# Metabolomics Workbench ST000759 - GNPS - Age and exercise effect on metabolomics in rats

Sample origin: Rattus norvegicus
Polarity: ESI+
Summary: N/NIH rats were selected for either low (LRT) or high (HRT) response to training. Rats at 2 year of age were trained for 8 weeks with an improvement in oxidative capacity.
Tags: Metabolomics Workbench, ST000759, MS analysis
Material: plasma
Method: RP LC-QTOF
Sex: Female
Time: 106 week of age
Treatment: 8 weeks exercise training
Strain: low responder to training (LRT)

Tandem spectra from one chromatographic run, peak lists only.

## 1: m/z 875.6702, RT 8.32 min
[184.073,12]
[185.076,4]
[778.608,6]
[787.591,2]
[788.615,13]
[816.128,3]
[816.705,13]
[817.706,100]
[837.687,15]
[844.670,3]
[845.665,10]
[875.677,69]

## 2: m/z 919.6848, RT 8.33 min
[184.075,1]
[654.620,3]
[778.612,10]
[834.688,5]
[837.682,52]
[861.660,1]
[919.689,100]

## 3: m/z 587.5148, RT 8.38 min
[59.062,21]
[88.116,1]
[102.132,1]
[181.080,1]
[181.092,1]
[197.105,2]
[197.158,1]
[264.267,1]
[265.259,1]
[265.265,3]
[265.275,1]
[313.276,3]
[314.272,1]
[420.818,1]
[529.316,1]
[552.486,1]
[552.518,3]
[569.216,2]
[570.429,2]
[587.519,100]

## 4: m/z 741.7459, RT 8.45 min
[88.113,20]
[282.280,7]
[350.334,5]
[355.186,3]
[369.343,2]
[373.202,4]
[395.355,2]
[396.352,3]
[396.370,2]
[440.347,2]
[467.378,7]
[468.376,15]
[551.366,5]
[566.520,4]
[632.632,9]
[636.606,2]
[636.635,4]
[636.654,2]
[654.636,18]
[678.615,3]
[682.502,5]
[696.632,29]
[706.573,4]
[723.510,3]
[724.515,3]
[724.596,4]
[739.144,2]
[741.744,100]

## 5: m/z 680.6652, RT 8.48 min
[59.064,5]
[369.353,3]
[381.303,3]
[439.202,5]
[495.268,18]
[551.329,19]
[604.614,3]
[607.396,32]
[645.584,3]
[662.631,3]
[662.653,5]
[663.456,100]
[680.663,86]

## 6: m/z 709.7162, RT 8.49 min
[59.060,1]
[59.068,1]
[88.113,27]
[236.236,2]
[264.259,1]
[264.267,4]
[341.223,2]
[496.251,2]
[604.596,10]
[604.624,4]
[608.400,1]
[622.617,1]
[622.651,2]
[632.637,5]
[664.463,7]
[707.431,2]
[709.709,100]

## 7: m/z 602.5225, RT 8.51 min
[88.112,100]
[89.062,3]
[212.119,24]
[416.262,11]
[417.262,17]
[525.219,8]
[541.292,5]
[585.456,8]
[602.523,88]

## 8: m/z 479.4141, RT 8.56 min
[88.113,100]
[89.116,24]

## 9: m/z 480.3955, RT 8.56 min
[88.113,86]
[89.116,33]
[90.120,4]
[393.276,2]
[411.306,3]
[420.307,3]
[420.319,5]
[480.396,100]

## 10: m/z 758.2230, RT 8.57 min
[147.065,3]
[184.074,1]
[207.033,2]
[221.085,5]
[267.001,1]
[281.052,22]
[295.103,1]
[326.967,2]
[341.020,10]
[355.071,8]
[369.124,1]
[400.985,1]
[415.038,8]
[429.090,12]
[475.005,1]
[503.110,17]
[563.070,1]
[741.199,1]
[758.224,100]

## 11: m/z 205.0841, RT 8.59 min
[59.074,4]
[84.998,31]
[85.002,5]
[87.049,21]
[103.003,14]
[118.083,12]
[127.952,6]
[128.957,22]
[135.079,26]
[145.052,100]
[169.970,91]
[186.988,15]

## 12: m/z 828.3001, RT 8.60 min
[88.112,20]
[184.072,100]
[201.027,5]
[351.137,5]
[529.397,5]
[555.405,12]
[577.505,23]
[645.487,10]
[666.662,12]
[687.634,70]
[763.531,5]
[768.563,8]
[768.617,18]
[769.471,18]
[811.629,22]
[828.292,50]

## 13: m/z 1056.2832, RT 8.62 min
[267.001,1]
[281.051,4]
[297.083,2]
[341.016,3]
[355.069,11]
[371.102,13]
[429.089,8]
[445.119,9]
[503.112,1]
[519.141,3]
[1056.278,100]

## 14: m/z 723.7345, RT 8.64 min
[88.113,32]
[264.267,3]
[282.279,1]
[355.191,1]
[369.353,5]
[370.357,6]
[600.605,2]
[618.617,19]
[636.628,8]
[663.451,2]
[688.575,1]
[706.514,1]
[723.735,100]

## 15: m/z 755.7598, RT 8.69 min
[88.112,25]
[361.284,2]
[397.296,5]
[440.320,1]
[451.509,1]
[452.520,3]
[453.354,5]
[453.536,4]
[454.366,5]
[481.396,2]
[482.391,3]
[524.466,2]
[580.561,4]
[611.869,2]
[611.895,2]
[614.572,3]
[650.630,4]
[659.608,1]
[668.657,16]
[668.681,5]
[670.624,2]
[692.644,2]
[695.537,1]
[695.604,3]
[697.584,3]
[701.614,1]
[737.618,2]
[755.761,100]

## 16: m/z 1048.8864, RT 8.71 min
[413.266,10]
[658.614,100]
[1048.880,91]

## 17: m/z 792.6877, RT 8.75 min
[88.113,17]
[184.073,2]
[310.307,2]
[385.271,2]
[607.583,1]
[651.535,1]
[733.525,1]
[774.551,1]
[790.102,1]
[792.684,100]

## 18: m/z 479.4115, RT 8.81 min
[88.114,100]
[89.116,24]

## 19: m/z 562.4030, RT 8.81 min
[88.112,17]
[102.122,2]
[413.262,5]
[562.405,100]

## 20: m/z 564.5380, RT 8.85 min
[67.059,3]
[85.103,5]
[88.113,6]
[88.123,3]
[95.056,5]
[98.098,26]
[113.059,19]
[131.077,2]
[133.085,3]
[173.082,5]
[174.158,7]
[361.183,8]
[361.205,8]
[467.439,37]
[467.472,12]
[504.244,6]
[547.321,5]
[547.339,28]
[547.378,30]
[547.420,28]
[547.551,9]
[564.536,100]

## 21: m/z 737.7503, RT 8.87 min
[88.113,47]
[264.268,6]
[614.624,2]
[632.635,32]
[650.645,13]
[737.751,100]

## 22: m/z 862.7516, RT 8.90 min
[261.222,3]
[545.457,5]
[547.472,8]
[549.489,14]
[565.482,3]
[571.474,10]
[573.488,17]
[575.502,8]
[589.481,2]
[591.496,3]
[599.503,6]
[601.517,2]
[603.520,2]
[809.706,6]
[827.712,79]
[845.723,6]
[862.743,100]

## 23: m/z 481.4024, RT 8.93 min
[88.113,58]
[89.116,35]
[90.116,5]
[132.137,18]
[256.995,5]
[257.005,3]
[373.978,4]
[413.258,19]
[421.333,6]
[481.405,100]

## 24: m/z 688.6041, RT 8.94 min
[89.059,1]
[133.085,3]
[177.114,2]
[221.135,1]
[287.265,1]
[369.355,3]
[370.362,1]
[432.351,1]
[483.372,1]
[503.306,11]
[653.436,1]
[671.484,2]
[688.597,100]

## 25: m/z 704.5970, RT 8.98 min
[121.102,2]
[135.116,2]
[147.113,3]
[161.131,4]
[163.149,2]
[175.148,3]
[184.071,3]
[189.165,2]
[233.227,2]
[243.212,3]
[257.230,4]
[287.280,2]
[301.216,6]
[367.335,36]
[369.350,100]
[669.565,18]
[686.610,4]
[687.488,2]

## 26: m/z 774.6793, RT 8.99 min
[88.114,10]
[147.062,1]
[184.074,13]
[397.391,1]
[460.381,1]
[501.356,3]
[549.479,5]
[575.502,1]
[630.550,1]
[660.731,1]
[714.640,2]
[715.464,1]
[756.547,6]
[756.570,1]
[757.584,3]
[774.671,100]

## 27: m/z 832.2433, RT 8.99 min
[147.066,1]
[207.032,1]
[221.085,6]
[266.999,2]
[281.052,10]
[295.103,1]
[326.966,1]
[341.018,4]
[355.071,31]
[400.986,1]
[415.037,4]
[429.088,6]
[489.056,1]
[503.108,6]
[577.122,3]
[815.214,1]
[832.240,100]

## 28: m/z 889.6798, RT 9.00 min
[572.478,2]
[573.484,4]
[574.492,9]
[575.504,4]
[576.512,6]
[590.483,3]
[592.506,3]
[597.491,4]
[598.490,8]
[599.506,3]
[600.507,6]
[602.526,3]
[788.609,2]
[836.722,3]
[854.733,100]
[872.747,4]
[889.691,73]

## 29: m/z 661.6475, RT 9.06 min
[346.338,6]
[360.348,6]
[626.614,100]
[661.647,18]

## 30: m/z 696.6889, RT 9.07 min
[264.268,2]
[282.279,4]
[300.290,3]
[310.308,1]
[311.220,1]
[318.302,2]
[346.331,1]
[369.351,6]
[396.422,1]
[423.347,1]
[581.543,7]
[660.665,5]
[661.612,1]
[678.677,47]
[686.647,1]
[694.459,1]
[696.683,100]
